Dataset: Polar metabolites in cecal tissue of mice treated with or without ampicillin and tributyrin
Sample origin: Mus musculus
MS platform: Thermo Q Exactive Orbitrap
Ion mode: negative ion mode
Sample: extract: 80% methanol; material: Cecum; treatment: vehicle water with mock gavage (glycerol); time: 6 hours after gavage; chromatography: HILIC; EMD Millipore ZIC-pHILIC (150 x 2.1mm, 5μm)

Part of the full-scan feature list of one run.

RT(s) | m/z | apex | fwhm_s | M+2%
1118 | 236.861 | 9.7e4 | 26 | -
1118 | 84.991 | 8.9e4 | 35 | -
1118 | 180.931 | 7.6e4 | 97 | -
1118 | 322.838 | 7.4e4 | 26 | -
1118 | 296.882 | 5.5e4 | 22 | -
1118 | 198.905 | 4.0e4 | 27 | -
1118 | 166.018 | 3.8e4 | 16 | -
1118 | 129.007 | 3.3e4 | 26 | -
1118 | 137.036 | 3.1e4 | 86 | -
1118 | 518.756 | 7.2e4 | 31 | 42
1118 | 490.762 | 4.7e4 | 29 | -
1118 | 686.679 | 4.5e4 | 27 | 56
1118 | 520.772 | 3.2e4 | 29 | 48
1118 | 770.641 | 2.8e4 | 26 | -
1120 | 212.921 | 7.8e4 | 24 | -
1120 | 182.910 | 7.5e4 | 28 | -
1120 | 131.083 | 6.1e4 | 20 | -
1120 | 240.875 | 5.1e4 | 22 | -
1120 | 352.849 | 5.0e4 | 20 | -
1120 | 154.915 | 4.1e4 | 28 | -
1120 | 118.958 | 3.6e4 | 31 | -
1120 | 352.831 | 3.4e4 | 22 | -
1120 | 324.836 | 3.2e4 | 18 | -
1120 | 602.718 | 6.6e4 | 29 | -
1121 | 238.877 | 2.1e5 | 24 | -
1121 | 139.976 | 1.6e5 | 26 | -
1121 | 350.833 | 1.1e5 | 24 | -
1121 | 320.822 | 5.1e4 | 22 | -
1121 | 128.912 | 2.8e4 | 18 | -
1123 | 106.041 | 3.0e5 | 8 | -
1123 | 72.970 | 1.6e5 | 31 | -
1123 | 111.009 | 1.2e5 | 24 | -
1123 | 107.036 | 8.1e4 | 8 | -
1123 | 102.963 | 7.5e4 | 31 | -
1123 | 282.866 | 4.2e4 | 22 | -
1123 | 68.014 | 3.3e4 | 10 | -
1125 | 109.041 | 1.7e5 | 52 | -
1125 | 112.052 | 1.3e5 | 244 | -
1125 | 160.949 | 1.2e5 | 33 | -
1125 | 125.979 | 3.6e4 | 31 | -
1125 | 118.931 | 3.5e4 | 16 | -
1125 | 125.900 | 3.2e4 | 8 | -
1127 | 270.886 | 4.0e4 | 24 | -
1130 | 586.744 | 3.0e4 | 12 | -
1130 | 502.782 | 2.9e4 | 14 | -
1130 | 472.772 | 2.8e4 | 14 | -
1131 | 100.986 | 1.2e5 | 8 | -
1131 | 252.913 | 6.6e4 | 16 | -
1131 | 334.859 | 6.2e4 | 16 | -
1131 | 280.908 | 3.0e4 | 16 | -
1133 | 250.898 | 2.2e5 | 14 | -
1133 | 114.990 | 1.0e5 | 8 | -
1133 | 222.903 | 9.9e4 | 14 | -
1133 | 306.864 | 5.0e4 | 12 | -
1133 | 252.896 | 4.1e4 | 12 | -
1133 | 220.887 | 4.0e4 | 14 | -
1133 | 61.008 | 3.6e4 | 10 | -
1133 | 125.900 | 2.9e4 | 20 | -
1134 | 604.071 | 3.4e4 | 16 | -
1135 | 168.952 | 7.4e4 | 18 | -
1135 | 166.936 | 6.0e4 | 16 | -
1135 | 318.885 | 5.1e4 | 12 | -
1135 | 138.942 | 4.8e4 | 16 | -
1135 | 290.890 | 3.5e4 | 12 | -
1135 | 184.947 | 2.8e4 | 16 | -
1137 | 236.939 | 7.5e4 | 16 | -
1137 | 107.036 | 7.5e4 | 10 | -
1137 | 196.947 | 5.3e4 | 16 | -
1137 | 304.927 | 2.8e4 | 12 | -
1139 | 234.924 | 2.4e5 | 16 | -
1139 | 206.929 | 1.2e5 | 14 | -
1139 | 264.934 | 5.6e4 | 14 | -
1139 | 89.941 | 4.4e4 | 31 | -
1139 | 61.008 | 3.5e4 | 18 | -
1141 | 302.911 | 5.9e4 | 16 | -
1141 | 204.913 | 4.7e4 | 16 | -
1141 | 68.996 | 3.5e4 | 37 | -
1142 | 590.836 | 3.0e4 | 12 | -
1143 | 116.035 | 7.9e4 | 123 | -
1143 | 102.957 | 6.0e4 | 31 | -
1143 | 274.916 | 4.4e4 | 18 | -
1143 | 506.874 | 3.7e4 | 16 | -
1145 | 106.041 | 2.8e5 | 10 | -
1145 | 220.966 | 1.7e5 | 24 | -
1145 | 574.862 | 4.5e4 | 20 | -
1147 | 190.955 | 2.4e5 | 22 | -
1147 | 108.007 | 1.8e5 | 25 | -
1147 | 228.932 | 2.9e4 | 20 | -
1147 | 642.850 | 3.9e4 | 35 | -
1149 | 73.001 | 1.2e5 | 43 | -
1149 | 288.953 | 9.9e4 | 27 | -
1149 | 256.927 | 4.9e4 | 22 | -
1149 | 162.960 | 4.4e4 | 22 | -
1149 | 144.976 | 4.3e4 | 31 | -
1149 | 86.025 | 3.1e4 | 176 | -
1149 | 356.941 | 3.0e4 | 31 | -
1149 | 462.068 | 9.7e4 | 16 | -
1149 | 484.049 | 3.0e4 | 16 | -
1151 | 128.981 | 1.1e5 | 33 | -
1151 | 316.948 | 1.1e5 | 31 | -
1151 | 258.942 | 1.0e5 | 35 | -
1151 | 122.968 | 8.5e4 | 24 | -
1151 | 188.939 | 5.2e4 | 20 | -
1151 | 112.946 | 4.9e4 | 18 | -
1151 | 384.935 | 3.8e4 | 33 | -
1151 | 101.981 | 3.1e4 | 41 | -
1153 | 286.937 | 1.4e5 | 31 | -
1153 | 80.012 | 1.3e5 | 25 | -
1153 | 230.530 | 1.3e5 | 18 | -
1153 | 150.963 | 9.0e4 | 24 | -
1153 | 168.973 | 6.9e4 | 26 | -
1153 | 324.914 | 4.4e4 | 33 | -
1153 | 86.995 | 3.7e4 | 27 | -
1153 | 153.113 | 3.6e4 | 24 | -
1153 | 740.189 | 7.2e4 | 16 | 14
1155 | 140.978 | 2.9e4 | 24 | -
1155 | 500.882 | 5.0e4 | 26 | -
1157 | 106.041 | 2.4e5 | 16 | -
1157 | 107.036 | 7.9e4 | 8 | -
1157 | 213.086 | 6.1e4 | 24 | -
1157 | 354.925 | 5.6e4 | 31 | -
1157 | 558.888 | 1.2e5 | 26 | -
1157 | 528.877 | 6.9e4 | 26 | -
1157 | 566.854 | 5.8e4 | 26 | -
1157 | 598.881 | 5.2e4 | 26 | -
1157 | 498.867 | 5.2e4 | 27 | -
1157 | 634.842 | 4.3e4 | 22 | -
1157 | 732.840 | 3.7e4 | 20 | -
1157 | 604.831 | 3.7e4 | 24 | -
1157 | 538.859 | 3.3e4 | 26 | -
1157 | 470.872 | 3.1e4 | 27 | -
1159 | 112.947 | 3.3e4 | 16 | -
1159 | 110.036 | 3.2e4 | 51 | -
1159 | 68.014 | 3.1e4 | 14 | -
1159 | 125.900 | 3.1e4 | 27 | -
1159 | 490.900 | 1.1e5 | 27 | -
1159 | 626.876 | 9.6e4 | 26 | -
1159 | 530.893 | 6.7e4 | 26 | -
1159 | 694.863 | 6.2e4 | 22 | -
1159 | 596.865 | 6.1e4 | 24 | -
1159 | 520.911 | 5.0e4 | 27 | -
1159 | 568.870 | 4.7e4 | 26 | -
1159 | 702.829 | 3.5e4 | 20 | -
1159 | 536.844 | 3.5e4 | 27 | -
1159 | 824.727 | 3.5e4 | 20 | -
1159 | 666.868 | 3.4e4 | 22 | -
1159 | 800.828 | 3.2e4 | 22 | 28
1159 | 672.818 | 3.1e4 | 22 | -
1159 | 492.917 | 2.9e4 | 29 | -
1159 | 636.858 | 2.9e4 | 22 | -
1161 | 326.930 | 5.9e4 | 33 | -
1161 | 462.906 | 6.4e4 | 29 | -
1161 | 460.890 | 6.3e4 | 27 | -
1161 | 664.853 | 4.6e4 | 22 | -
1161 | 762.851 | 3.9e4 | 22 | -
1163 | 73.002 | 9.2e4 | 16 | -
1163 | 452.923 | 5.4e4 | 31 | -
1163 | 612.798 | 2.9e4 | 24 | -
1165 | 296.919 | 2.9e4 | 35 | -
1167 | 103.040 | 9.1e4 | 75 | -
1167 | 61.008 | 3.0e4 | 8 | -
1167 | 125.900 | 2.9e4 | 10 | -
1169 | 146.961 | 4.1e4 | 55 | -
1171 | 458.890 | 3.2e4 | 20 | -
1173 | 172.958 | 5.2e4 | 280 | -
1173 | 61.008 | 4.1e4 | 10 | -
1173 | 131.083 | 4.0e4 | 24 | -
1176 | 183.113 | 9.7e4 | 22 | -
1176 | 322.914 | 3.3e4 | 77 | -
1178 | 129.019 | 9.6e4 | 153 | -
1178 | 241.092 | 6.3e4 | 22 | -
1181 | 579.028 | 1.8e5 | 16 | 6
1181 | 601.011 | 3.3e4 | 16 | -
1181 | 622.993 | 2.8e4 | 18 | -
1184 | 83.025 | 1.5e5 | 67 | -
1186 | 73.002 | 5.9e4 | 10 | -
1186 | 147.030 | 5.2e4 | 237 | -
1186 | 146.966 | 3.9e4 | 442 | -
1188 | 103.040 | 8.3e4 | 22 | -
1190 | 73.001 | 7.1e4 | 16 | -
1190 | 234.924 | 5.2e4 | 307 | -
1190 | 270.900 | 3.8e4 | 147 | -
1192 | 78.959 | 1.9e5 | 308 | -
1192 | 237.871 | 4.2e4 | 30 | -
1194 | 73.002 | 3.9e4 | 6 | -
1194 | 61.008 | 3.5e4 | 22 | -
1196 | 97.012 | 3.7e4 | 26 | -
1198 | 164.957 | 1.9e5 | 289 | -
1198 | 117.929 | 1.3e5 | 22 | -
1198 | 254.926 | 7.7e4 | 93 | -
1200 | 109.041 | 1.7e5 | 81 | -
1200 | 126.031 | 1.1e5 | 105 | -
1200 | 240.871 | 7.1e4 | 24 | -
1200 | 107.036 | 7.1e4 | 8 | -
1200 | 238.870 | 4.7e4 | 32 | -
1200 | 234.872 | 4.2e4 | 28 | -
1200 | 162.894 | 3.2e4 | 20 | -
1200 | 132.057 | 3.1e4 | 8 | -
1202 | 150.983 | 9.3e4 | 44 | -
1202 | 232.944 | 4.1e4 | 177 | -
